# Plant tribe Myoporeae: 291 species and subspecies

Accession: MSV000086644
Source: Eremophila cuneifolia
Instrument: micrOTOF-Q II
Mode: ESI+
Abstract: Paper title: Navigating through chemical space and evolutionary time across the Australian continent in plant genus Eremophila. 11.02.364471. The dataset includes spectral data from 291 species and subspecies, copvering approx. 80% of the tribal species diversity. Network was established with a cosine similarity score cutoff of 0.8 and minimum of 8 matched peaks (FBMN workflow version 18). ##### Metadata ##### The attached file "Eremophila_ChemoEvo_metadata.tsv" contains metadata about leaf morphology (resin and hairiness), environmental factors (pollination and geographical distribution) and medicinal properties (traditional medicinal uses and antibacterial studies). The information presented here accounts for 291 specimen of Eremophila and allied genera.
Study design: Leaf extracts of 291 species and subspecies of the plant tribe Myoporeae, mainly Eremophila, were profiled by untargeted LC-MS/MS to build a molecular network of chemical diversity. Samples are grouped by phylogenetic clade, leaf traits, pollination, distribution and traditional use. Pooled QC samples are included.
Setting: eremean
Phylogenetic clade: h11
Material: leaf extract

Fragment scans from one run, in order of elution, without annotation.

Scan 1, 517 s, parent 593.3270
197.1367; 4 | 215.1429; 100 | 216.1453; 17 | 233.1536; 11 | 243.1375; 14 | 261.1486; 54 | 262.1506; 9 | 279.1576; 27 | 280.1587; 5

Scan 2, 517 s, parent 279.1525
81.0679; 22 | 91.0524; 46 | 105.0702; 92 | 119.0844; 19 | 131.0889; 16 | 143.0861; 54 | 155.0861; 44 | 156.0847; 18 | 165.0538; 21 | 169.1005; 20 | 173.1286; 28 | 197.1345; 56 | 215.1431; 100 | 243.1337; 24

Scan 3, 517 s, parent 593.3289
197.1301; 4 | 215.1426; 100 | 216.1453; 17 | 233.1564; 13 | 243.1348; 15 | 261.1477; 59 | 262.1539; 9 | 279.1588; 34 | 280.1611; 6

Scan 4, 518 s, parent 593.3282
197.1337; 9 | 215.1424; 100 | 216.1458; 14 | 233.1556; 13 | 243.1384; 13 | 244.1377; 5 | 261.1492; 45 | 262.1550; 10 | 279.1569; 33 | 280.1593; 4

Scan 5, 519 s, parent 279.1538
91.0534; 51 | 105.0703; 94 | 143.0861; 25 | 145.1002; 26 | 147.0810; 20 | 155.0855; 59 | 159.0787; 20 | 165.0527; 31 | 171.1159; 33 | 173.1311; 18 | 197.1340; 71 | 215.1431; 100 | 216.1452; 19 | 243.1382; 18

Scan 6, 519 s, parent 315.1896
71.0476; 10 | 105.0692; 28 | 131.0504; 21 | 159.0783; 14 | 173.1364; 10 | 197.1296; 30 | 215.1441; 100 | 216.1455; 17 | 233.1496; 11 | 243.1382; 21 | 257.1561; 30 | 261.1547; 23 | 302.0423; 56 | 303.0485; 12

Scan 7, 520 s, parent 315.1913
71.0477; 13 | 91.0531; 13 | 105.0704; 24 | 127.1116; 12 | 131.0486; 17 | 159.0791; 17 | 173.1373; 14 | 197.1362; 32 | 215.1447; 100 | 216.1450; 27 | 243.1371; 21 | 257.1530; 50 | 261.1508; 16 | 302.0414; 35

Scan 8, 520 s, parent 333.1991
71.0500; 19 | 91.0549; 7 | 127.1110; 37 | 128.1130; 9 | 131.0667; 8 | 145.1013; 5 | 149.0945; 5 | 159.0861; 5 | 161.0944; 5 | 257.1541; 67 | 258.1562; 16 | 275.1621; 6 | 315.1952; 100 | 316.2028; 32

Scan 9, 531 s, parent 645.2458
93.0718; 5 | 145.0306; 5 | 149.0948; 19 | 163.0376; 100 | 164.0528; 7 | 167.1062; 21 | 177.0550; 8 | 293.1198; 5 | 311.1515; 8 | 312.1531; 5 | 462.2780; 5 | 473.1843; 5 | 481.3952; 5 | 491.1833; 12

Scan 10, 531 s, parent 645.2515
81.0679; 13 | 149.0957; 20 | 163.0379; 100 | 164.0423; 14 | 167.1058; 26 | 168.1038; 4 | 253.2004; 4 | 295.1212; 4 | 310.1296; 4 | 311.1512; 6 | 334.1913; 4 | 491.1842; 15 | 491.2517; 6

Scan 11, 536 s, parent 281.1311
67.0556; 6 | 79.0541; 9 | 83.0499; 100 | 84.0489; 13 | 91.0615; 7 | 93.0983; 6 | 95.0483; 18 | 105.0762; 11 | 107.0652; 7 | 123.0431; 73 | 124.0501; 6 | 137.0626; 10 | 165.0513; 23 | 183.0632; 62

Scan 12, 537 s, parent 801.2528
163.0393; 43 | 177.0541; 100 | 178.0583; 13 | 303.0826; 8 | 305.0967; 3 | 309.0959; 5 | 323.1104; 11 | 325.0859; 3 | 461.1399; 10 | 462.1413; 4 | 501.1350; 14 | 502.1449; 4 | 647.1989; 7

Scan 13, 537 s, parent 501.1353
145.0241; 6 | 163.0380; 25 | 177.0545; 100 | 178.0582; 12 | 255.0627; 3

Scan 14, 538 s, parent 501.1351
145.0275; 12 | 163.0379; 27 | 164.0459; 3 | 177.0541; 100 | 178.0553; 14 | 178.0886; 5

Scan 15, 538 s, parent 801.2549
163.0380; 40 | 164.0438; 4 | 177.0548; 100 | 178.0574; 13 | 303.0858; 5 | 309.0929; 4 | 323.1156; 7 | 324.1157; 4 | 339.1095; 5 | 461.1443; 15 | 501.1302; 9 | 502.1370; 4 | 647.2007; 6 | 648.2097; 3

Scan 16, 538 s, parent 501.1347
145.0286; 8 | 163.0396; 24 | 164.0403; 5 | 177.0546; 100 | 178.0570; 14

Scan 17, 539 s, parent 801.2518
137.0556; 3 | 163.0397; 35 | 164.0452; 4 | 177.0537; 100 | 178.0553; 9 | 303.0858; 5 | 307.0819; 3 | 323.1136; 9 | 325.0871; 4 | 339.1049; 5 | 461.1398; 11 | 501.1349; 9 | 502.1333; 3 | 647.2028; 5

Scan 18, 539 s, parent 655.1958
163.0390; 20 | 177.0551; 100 | 178.0576; 13 | 339.1075; 4

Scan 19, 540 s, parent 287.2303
69.0706; 9 | 91.0528; 10 | 105.0685; 26 | 109.1002; 11 | 117.0730; 11 | 119.0849; 100 | 123.1193; 8 | 131.0891; 9 | 133.1000; 9 | 145.1029; 29 | 157.0985; 25 | 159.1164; 35 | 185.1329; 10 | 201.1562; 12

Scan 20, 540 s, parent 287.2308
69.0684; 9 | 81.0696; 9 | 105.0698; 43 | 119.0866; 100 | 133.0985; 11 | 143.0875; 10 | 145.0999; 31 | 157.1035; 20 | 158.1083; 14 | 159.0779; 8 | 159.1165; 52 | 161.0964; 7 | 171.1191; 9 | 185.1307; 22

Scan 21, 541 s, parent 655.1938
163.0384; 19 | 177.0540; 100 | 178.0578; 13 | 339.1051; 4

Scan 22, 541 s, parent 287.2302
71.0491; 11 | 105.0708; 41 | 107.0848; 8 | 109.0995; 16 | 117.0687; 10 | 119.0859; 100 | 120.0939; 12 | 145.0988; 25 | 157.1044; 28 | 159.1165; 38 | 171.1190; 11 | 173.1362; 12 | 185.1331; 12 | 186.1314; 9

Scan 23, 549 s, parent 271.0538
67.0173; 5 | 68.9953; 7 | 119.0495; 11 | 121.0239; 3 | 145.0712; 4 | 152.0134; 3 | 153.0190; 22 | 226.0625; 8 | 229.0423; 4 | 248.8425; 4 | 254.0548; 73 | 255.0575; 23 | 256.0659; 4 | 269.0792; 100

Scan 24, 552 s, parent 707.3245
149.0952; 63 | 163.0398; 7 | 167.1064; 70 | 168.1097; 7 | 177.0545; 52 | 195.0609; 27 | 235.1290; 10 | 293.1398; 13 | 311.1469; 100 | 312.1509; 17 | 329.1581; 39 | 330.1596; 9 | 343.1537; 14 | 361.1673; 9

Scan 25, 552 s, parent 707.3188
121.1119; 10 | 149.0962; 83 | 150.0959; 11 | 163.0377; 11 | 167.1074; 50 | 177.0533; 66 | 178.0549; 8 | 195.0665; 30 | 293.1395; 18 | 311.1487; 100 | 312.1558; 19 | 329.1613; 53 | 343.1556; 20 | 361.1592; 9

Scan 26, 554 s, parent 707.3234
81.0695; 9 | 149.0968; 94 | 150.0989; 9 | 167.1046; 59 | 168.1157; 10 | 177.0569; 50 | 178.0558; 11 | 195.0695; 20 | 293.1435; 12 | 311.1494; 100 | 312.1561; 29 | 329.1566; 54 | 330.1647; 11 | 343.1526; 20

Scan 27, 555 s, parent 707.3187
149.0952; 87 | 150.0955; 13 | 167.1074; 71 | 177.0534; 58 | 180.0698; 8 | 195.0674; 32 | 293.1284; 22 | 311.1502; 100 | 312.1501; 22 | 329.1574; 52 | 329.2059; 20 | 330.1714; 14 | 343.1518; 18 | 361.1604; 11

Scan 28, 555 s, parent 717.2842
81.0697; 8 | 149.0965; 56 | 150.0974; 13 | 167.1060; 65 | 168.1047; 9 | 177.0553; 100 | 178.0550; 14 | 195.0674; 20 | 311.1501; 57 | 312.1461; 10 | 329.1602; 20 | 330.1670; 7 | 339.1357; 7 | 487.1990; 9

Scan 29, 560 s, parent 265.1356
83.0494; 100 | 84.0521; 8 | 85.0629; 13 | 91.0502; 7 | 105.0709; 7 | 107.0848; 6 | 111.0076; 17 | 117.0674; 6 | 119.0839; 6 | 122.1031; 7 | 145.0629; 11 | 163.0738; 6 | 249.1328; 5

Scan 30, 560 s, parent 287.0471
81.0665; 69 | 93.0695; 47 | 95.0869; 42 | 111.0111; 50 | 121.1005; 50 | 133.0663; 61 | 157.1052; 76 | 161.1007; 100 | 203.1422; 39

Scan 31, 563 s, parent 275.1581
79.0538; 25 | 81.0708; 24 | 85.0629; 22 | 91.0553; 50 | 95.0859; 21 | 105.0699; 100 | 107.0866; 23 | 119.0864; 23 | 131.0846; 41 | 145.1012; 36 | 147.0814; 20 | 151.0392; 39 | 161.0957; 19 | 187.1477; 30

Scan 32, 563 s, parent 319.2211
71.0478; 25 | 91.0546; 26 | 105.0696; 90 | 127.1101; 33 | 131.0845; 55 | 133.1026; 44 | 143.0849; 36 | 145.1023; 57 | 157.1030; 22 | 159.1159; 31 | 171.1177; 39 | 185.1313; 22 | 187.1480; 100 | 199.1464; 26

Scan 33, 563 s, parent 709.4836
131.0849; 3 | 255.2111; 14 | 273.2208; 55 | 274.2237; 10 | 301.2160; 100 | 302.2206; 21 | 319.2268; 88 | 320.2286; 20 | 337.2343; 4

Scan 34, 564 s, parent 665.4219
127.1125; 3 | 131.0846; 4 | 145.1010; 3 | 255.2095; 18 | 256.2158; 4 | 273.2217; 61 | 274.2258; 14 | 275.1638; 10 | 276.1685; 3 | 293.1751; 10 | 301.2159; 100 | 302.2188; 21 | 319.2260; 63 | 320.2295; 15

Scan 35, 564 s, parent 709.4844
255.2099; 13 | 273.2208; 57 | 274.2242; 11 | 301.2157; 100 | 302.2188; 20 | 319.2257; 83 | 320.2292; 19 | 337.2356; 4

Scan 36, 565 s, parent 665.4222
127.1109; 4 | 145.0993; 3 | 255.2105; 18 | 256.2137; 5 | 273.2202; 71 | 274.2243; 13 | 275.1640; 13 | 293.1743; 11 | 301.2155; 100 | 302.2206; 23 | 319.2255; 70 | 320.2330; 15

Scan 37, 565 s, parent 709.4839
255.2107; 14 | 256.2138; 3 | 273.2207; 57 | 274.2238; 11 | 301.2158; 100 | 302.2196; 20 | 319.2264; 86 | 320.2296; 19 | 337.2375; 3

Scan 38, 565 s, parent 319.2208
71.0501; 25 | 91.0537; 20 | 105.0700; 89 | 127.1113; 31 | 131.0851; 59 | 133.1002; 40 | 143.0847; 39 | 145.1011; 53 | 157.1009; 25 | 159.1171; 23 | 171.1169; 27 | 185.1321; 20 | 187.1484; 100 | 199.1467; 24

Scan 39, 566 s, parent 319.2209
71.0489; 28 | 105.0698; 84 | 109.1001; 25 | 127.1108; 29 | 131.0856; 51 | 133.1007; 36 | 143.0853; 45 | 145.1009; 63 | 157.1013; 25 | 159.1158; 22 | 171.1162; 31 | 187.1479; 100 | 199.1470; 25 | 255.2099; 26

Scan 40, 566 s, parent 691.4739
127.1114; 6 | 131.0860; 4 | 145.1005; 3 | 255.2086; 18 | 256.2162; 4 | 273.2207; 80 | 274.2231; 12 | 301.2151; 100 | 302.2194; 20 | 319.2258; 68 | 320.2300; 16 | 337.2287; 4 | 355.2370; 4

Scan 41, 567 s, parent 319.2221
71.0481; 33 | 91.0533; 28 | 105.0697; 91 | 109.1018; 22 | 127.1120; 30 | 131.0861; 54 | 133.1010; 33 | 143.0848; 43 | 145.1006; 67 | 157.1013; 23 | 159.1160; 21 | 171.1171; 30 | 187.1472; 100 | 199.1497; 22

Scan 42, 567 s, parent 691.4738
127.1115; 5 | 131.0851; 7 | 145.1006; 7 | 187.1459; 4 | 199.1497; 3 | 255.2107; 29 | 256.2115; 3 | 273.2222; 72 | 274.2259; 13 | 301.2148; 100 | 302.2172; 17 | 303.2266; 3 | 319.2265; 74 | 320.2294; 18

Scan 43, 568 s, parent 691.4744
131.0837; 5 | 145.0995; 4 | 159.1183; 3 | 199.1485; 4 | 255.2097; 29 | 256.2138; 5 | 273.2205; 70 | 274.2245; 14 | 275.2326; 3 | 301.2159; 100 | 302.2193; 23 | 303.2240; 4 | 319.2254; 68 | 320.2311; 17

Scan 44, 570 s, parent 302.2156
81.0688; 13 | 91.0541; 16 | 93.0694; 11 | 95.0857; 12 | 105.0698; 24 | 109.1000; 17 | 133.1004; 14 | 145.1006; 18 | 147.0818; 12 | 161.0967; 11 | 187.1488; 15 | 258.0522; 13 | 286.0470; 100 | 287.0494; 14

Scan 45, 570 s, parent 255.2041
69.0698; 18 | 81.0703; 20 | 91.0554; 23 | 95.0850; 15 | 105.0690; 17 | 129.0713; 45 | 131.0850; 63 | 143.0835; 100 | 145.1011; 45 | 157.1008; 57 | 159.1172; 18 | 171.1160; 62 | 185.1358; 19 | 199.1508; 20

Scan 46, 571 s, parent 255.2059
69.0703; 24 | 107.0850; 13 | 109.0987; 17 | 129.0685; 32 | 131.0856; 71 | 143.0854; 100 | 144.0898; 18 | 145.1024; 28 | 157.1020; 56 | 171.1155; 38 | 173.1338; 15 | 185.1296; 20 | 199.1485; 33 | 255.2078; 22

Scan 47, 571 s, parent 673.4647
127.1115; 4 | 145.1001; 6 | 200.1343; 4 | 208.0565; 4 | 211.1353; 5 | 255.2131; 20 | 273.2201; 56 | 274.2337; 9 | 283.2223; 4 | 301.2150; 100 | 302.2178; 27 | 319.2280; 58 | 320.2267; 9 | 337.2292; 6

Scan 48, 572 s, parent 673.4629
105.0694; 5 | 180.2334; 5 | 185.1274; 4 | 187.1386; 4 | 187.1709; 4 | 255.2100; 14 | 255.2626; 6 | 273.2206; 64 | 274.2223; 8 | 301.2157; 100 | 302.2175; 13 | 303.2146; 4 | 319.2270; 41 | 320.2339; 11

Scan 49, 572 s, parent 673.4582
127.1088; 5 | 145.0982; 5 | 187.1469; 5 | 255.2056; 21 | 256.2099; 6 | 267.0464; 5 | 273.2210; 69 | 274.2256; 11 | 301.2153; 100 | 302.2211; 24 | 319.2269; 48 | 320.2367; 9 | 337.2321; 8 | 384.3322; 4

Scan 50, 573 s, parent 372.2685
71.0487; 19 | 105.0701; 28 | 109.1015; 21 | 127.1127; 30 | 131.0848; 46 | 145.1017; 47 | 171.1175; 20 | 187.1487; 56 | 199.1526; 22 | 255.2087; 67 | 273.2181; 97 | 274.2257; 22 | 301.2154; 100 | 302.2163; 19

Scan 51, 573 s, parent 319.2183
71.0492; 25 | 95.0850; 25 | 105.0696; 72 | 109.1009; 19 | 127.1113; 31 | 131.0854; 46 | 133.1000; 41 | 143.0848; 32 | 145.1016; 61 | 159.1169; 20 | 171.1168; 26 | 187.1479; 100 | 199.1473; 23 | 255.2125; 21

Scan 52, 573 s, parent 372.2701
95.0860; 20 | 105.0694; 35 | 109.1028; 22 | 127.1112; 42 | 131.0854; 28 | 145.1029; 42 | 171.1165; 30 | 187.1480; 62 | 199.1484; 35 | 255.2108; 52 | 256.2152; 20 | 273.2203; 100 | 301.2173; 84 | 302.2172; 24

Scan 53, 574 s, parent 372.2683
105.0703; 29 | 127.1131; 35 | 131.0851; 43 | 143.0871; 16 | 145.1014; 48 | 159.1143; 24 | 171.1160; 16 | 187.1483; 68 | 199.1486; 31 | 255.2108; 76 | 273.2217; 78 | 274.2274; 29 | 301.2148; 100 | 302.2219; 19

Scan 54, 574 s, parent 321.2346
71.0484; 34 | 105.0695; 100 | 109.1019; 30 | 119.0846; 35 | 127.1140; 34 | 131.0849; 57 | 133.1014; 39 | 143.0857; 31 | 145.1018; 59 | 147.0851; 26 | 171.1165; 26 | 187.1489; 88 | 188.1514; 27 | 199.1500; 30

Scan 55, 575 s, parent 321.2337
71.0491; 32 | 99.0805; 30 | 105.0691; 100 | 107.0856; 28 | 127.1108; 34 | 131.0843; 63 | 133.1007; 38 | 143.0829; 46 | 145.1004; 62 | 147.0798; 28 | 157.0986; 39 | 171.1165; 28 | 187.1489; 94 | 188.1501; 39

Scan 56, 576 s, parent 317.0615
81.0691; 25 | 105.0698; 67 | 119.0851; 20 | 127.1107; 22 | 131.0847; 41 | 133.1017; 42 | 143.0849; 36 | 145.1014; 49 | 147.0802; 22 | 159.1159; 27 | 171.1177; 26 | 187.1477; 100 | 255.2116; 22 | 317.0611; 38

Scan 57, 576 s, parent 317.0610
71.0498; 26 | 105.0702; 81 | 119.0859; 26 | 127.1118; 32 | 131.0865; 47 | 133.1007; 41 | 143.0856; 32 | 145.1021; 65 | 157.1021; 31 | 159.1166; 27 | 171.1159; 28 | 187.1486; 100 | 199.1510; 25 | 302.0443; 29

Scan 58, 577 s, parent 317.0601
105.0707; 64 | 109.1011; 20 | 127.1136; 20 | 131.0862; 33 | 133.1004; 35 | 143.0843; 37 | 145.1022; 44 | 147.0802; 20 | 159.1180; 19 | 171.1192; 19 | 187.1483; 100 | 199.1490; 20 | 255.2095; 22 | 302.0398; 57

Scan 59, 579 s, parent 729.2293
105.0329; 19 | 145.0309; 6 | 159.1279; 6 | 163.0380; 74 | 164.0429; 12 | 177.0562; 100 | 178.0584; 13 | 179.0695; 10 | 231.0884; 10 | 339.1103; 22 | 373.2145; 6 | 411.0852; 6 | 429.1174; 20 | 430.1181; 15

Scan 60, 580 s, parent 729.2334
105.0323; 8 | 129.0532; 7 | 145.0219; 5 | 161.0622; 6 | 163.0393; 79 | 164.0390; 11 | 177.0546; 100 | 178.0564; 16 | 179.0673; 17 | 231.0633; 8 | 339.1112; 20 | 340.1000; 9 | 377.2393; 6 | 429.1173; 16

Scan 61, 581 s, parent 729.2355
105.0325; 12 | 163.0399; 40 | 177.0540; 100 | 178.0544; 18 | 179.0686; 18 | 180.0681; 6 | 231.0661; 9 | 339.1038; 12 | 375.2357; 5 | 377.2052; 5 | 429.1108; 16 | 430.1201; 5 | 520.4781; 7

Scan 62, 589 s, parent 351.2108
71.0565; 9 | 109.0992; 9 | 133.0568; 8 | 135.0816; 9 | 145.0649; 100 | 146.0641; 7 | 147.1149; 7 | 205.0938; 7 | 301.1852; 7 | 315.1958; 17 | 316.1923; 10 | 320.1060; 6 | 333.2066; 32 | 334.1969; 7

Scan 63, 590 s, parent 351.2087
123.1254; 6 | 127.1138; 6 | 145.0638; 100 | 146.0684; 10 | 147.1112; 7 | 152.1485; 6 | 153.1382; 7 | 155.1098; 6 | 229.1248; 11 | 231.1430; 6 | 247.1586; 8 | 315.1955; 46 | 316.1930; 10 | 333.2034; 25

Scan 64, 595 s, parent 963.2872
163.0419; 14 | 177.0567; 30 | 178.0662; 8 | 273.0668; 6 | 309.0924; 34 | 310.0966; 11 | 323.1136; 100 | 324.1174; 18 | 325.1068; 11 | 471.1147; 8 | 487.0874; 5 | 501.1101; 8

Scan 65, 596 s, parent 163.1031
77.0376; 15 | 79.0534; 10 | 89.0371; 12 | 91.0533; 9 | 103.0542; 4 | 107.0494; 100 | 108.0508; 12

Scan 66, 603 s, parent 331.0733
123.1285; 9 | 143.0855; 9 | 159.1221; 9 | 229.1154; 10 | 268.0793; 12 | 269.0842; 13 | 296.0645; 19 | 297.0670; 9 | 314.0811; 14 | 315.0790; 11 | 315.1958; 12 | 316.0584; 100 | 317.0545; 22 | 329.1002; 27

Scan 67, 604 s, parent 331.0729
109.1087; 7 | 121.1018; 12 | 159.0747; 9 | 239.1764; 8 | 268.0685; 14 | 296.0585; 16 | 301.0376; 12 | 313.1812; 11 | 314.0880; 10 | 315.0770; 10 | 315.1909; 14 | 316.0561; 100 | 317.0637; 17 | 329.0990; 30

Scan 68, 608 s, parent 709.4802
145.1026; 10 | 149.0912; 8 | 187.1442; 9 | 245.1468; 13 | 255.2127; 18 | 273.2190; 45 | 274.2278; 10 | 291.2336; 16 | 301.2162; 58 | 302.2188; 14 | 319.2253; 100 | 320.2358; 32 | 337.2336; 57 | 338.2469; 12

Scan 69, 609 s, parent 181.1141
79.0529; 22 | 81.0685; 14 | 91.0543; 18 | 93.0706; 43 | 95.0904; 10 | 105.0752; 12 | 107.0843; 18 | 119.0863; 14 | 121.1024; 18 | 125.0610; 100 | 126.0647; 9 | 135.1150; 15 | 145.0957; 8 | 148.0901; 8

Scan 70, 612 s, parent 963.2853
163.0413; 5 | 291.0857; 18 | 292.0845; 3 | 309.0958; 100 | 310.0997; 15 | 311.1082; 3

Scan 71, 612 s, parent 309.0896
83.0898; 4 | 109.1110; 6 | 121.0663; 6 | 127.1042; 4 | 127.1267; 6 | 135.0420; 16 | 145.0402; 7 | 147.0860; 5 | 153.1341; 5 | 159.0769; 5 | 163.0388; 100 | 163.0925; 5 | 164.0438; 12 | 173.1481; 5

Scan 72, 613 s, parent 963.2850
163.0377; 10 | 291.0912; 13 | 309.0969; 100 | 310.1012; 17

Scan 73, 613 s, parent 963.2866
163.0388; 9 | 291.0860; 10 | 309.0960; 100 | 310.0961; 13 | 311.0975; 4

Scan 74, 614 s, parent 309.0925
81.0703; 5 | 83.0496; 6 | 89.0363; 8 | 111.0536; 5 | 117.0302; 7 | 135.0466; 6 | 145.0256; 12 | 145.1023; 6 | 155.1092; 5 | 161.9573; 6 | 163.0388; 100 | 164.0419; 12 | 174.1004; 5 | 243.2081; 6

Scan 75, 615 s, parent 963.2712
163.0382; 18 | 291.0857; 8 | 309.0963; 100 | 310.1009; 16

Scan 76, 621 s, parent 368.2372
71.0481; 9 | 109.1006; 6 | 121.1007; 9 | 127.1117; 27 | 183.1138; 6 | 189.0880; 6 | 199.1127; 5 | 257.1516; 28 | 269.1864; 8 | 287.1954; 5 | 297.1816; 15 | 315.1949; 100 | 316.2046; 19 | 333.1994; 7

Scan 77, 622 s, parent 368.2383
71.0494; 10 | 121.0986; 4 | 127.1108; 26 | 135.1153; 5 | 183.1135; 4 | 217.1216; 5 | 229.1269; 5 | 257.1536; 23 | 258.1559; 7 | 269.1826; 4 | 297.1833; 8 | 315.1961; 100 | 316.1980; 17 | 333.2065; 6

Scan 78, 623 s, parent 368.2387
71.0494; 9 | 121.1016; 5 | 127.1113; 28 | 147.0798; 6 | 159.1173; 5 | 211.1065; 5 | 229.1233; 8 | 257.1528; 32 | 258.1588; 16 | 269.1921; 6 | 297.1869; 14 | 315.1953; 100 | 316.1964; 25 | 333.2042; 7

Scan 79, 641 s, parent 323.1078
83.0425; 4 | 85.0287; 3 | 89.0882; 3 | 105.0673; 3 | 107.0894; 4 | 119.0884; 4 | 137.0177; 3 | 145.0274; 29 | 147.1114; 5 | 149.0598; 5 | 177.0539; 100 | 178.0563; 14 | 231.0676; 3 | 247.0538; 3

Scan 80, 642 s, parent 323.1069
93.0674; 4 | 117.0349; 5 | 145.0301; 28 | 147.1230; 3 | 175.1100; 4 | 177.0551; 100 | 178.0571; 12 | 263.0497; 3

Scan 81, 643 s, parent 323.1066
71.0501; 3 | 83.0495; 6 | 121.0711; 3 | 121.1120; 4 | 125.0948; 4 | 133.1035; 5 | 145.0274; 46 | 146.0278; 4 | 171.1402; 4 | 177.0541; 100 | 177.1200; 4 | 178.0552; 12 | 229.1437; 4 | 241.1850; 4

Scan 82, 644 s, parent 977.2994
177.0546; 7 | 275.0874; 3 | 305.1099; 15 | 305.1799; 5 | 306.1055; 3 | 323.1142; 100 | 323.2893; 4 | 324.1137; 11

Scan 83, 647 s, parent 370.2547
105.0701; 35 | 109.1006; 45 | 125.0968; 36 | 131.0847; 70 | 133.0984; 40 | 145.1012; 100 | 173.1332; 42 | 185.1310; 37 | 187.1459; 81 | 197.1319; 40 | 253.1961; 66 | 271.2043; 85 | 299.1981; 88 | 317.2066; 45

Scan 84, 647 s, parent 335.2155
81.0696; 32 | 105.0695; 85 | 109.1016; 50 | 125.0947; 32 | 131.0840; 87 | 133.1007; 48 | 143.0910; 33 | 145.1008; 95 | 159.1145; 37 | 169.1011; 45 | 173.1301; 41 | 185.1316; 50 | 187.1481; 100 | 271.2073; 34

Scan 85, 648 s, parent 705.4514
253.1942; 12 | 254.1977; 4 | 271.2051; 24 | 272.2093; 4 | 289.2132; 10 | 299.2000; 45 | 300.2035; 11 | 317.2105; 100 | 318.2137; 21 | 319.2193; 3 | 335.2215; 41 | 336.2247; 9

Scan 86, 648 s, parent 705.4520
253.1955; 10 | 271.2054; 27 | 272.2094; 5 | 289.2162; 9 | 299.2000; 45 | 300.2039; 9 | 317.2104; 100 | 318.2137; 21 | 319.2148; 3 | 335.2199; 39 | 336.2237; 9

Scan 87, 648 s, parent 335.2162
105.0698; 85 | 109.1008; 52 | 125.0968; 33 | 131.0850; 84 | 133.1008; 45 | 143.0828; 31 | 145.1000; 100 | 159.1171; 33 | 169.1012; 34 | 173.1310; 39 | 185.1326; 39 | 187.1479; 93 | 197.1349; 38 | 271.2053; 33

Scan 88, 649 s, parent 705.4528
253.1946; 12 | 254.1964; 3 | 271.2055; 26 | 272.2074; 5 | 289.2151; 10 | 299.2002; 51 | 300.2023; 9 | 317.2105; 100 | 318.2146; 21 | 335.2203; 45 | 336.2241; 10

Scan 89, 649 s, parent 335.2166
95.0852; 29 | 105.0692; 87 | 109.1013; 48 | 125.0948; 28 | 131.0853; 88 | 133.1014; 38 | 143.0877; 27 | 145.1015; 100 | 157.1005; 30 | 159.1175; 34 | 185.1323; 36 | 187.1479; 79 | 197.1313; 29 | 271.2051; 40

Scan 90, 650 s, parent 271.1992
91.0551; 26 | 97.0646; 17 | 105.0700; 100 | 107.0838; 19 | 117.0689; 20 | 129.0708; 13 | 131.0858; 85 | 143.0846; 61 | 145.1027; 49 | 155.0871; 26 | 159.1171; 14 | 169.1009; 25 | 185.1296; 22 | 187.1466; 14

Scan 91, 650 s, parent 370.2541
95.0858; 24 | 105.0700; 29 | 109.1012; 42 | 131.0849; 53 | 145.1021; 61 | 169.1003; 31 | 173.1317; 42 | 185.1318; 32 | 187.1472; 59 | 197.1325; 25 | 253.1940; 61 | 271.2041; 100 | 299.1999; 59 | 317.2094; 40
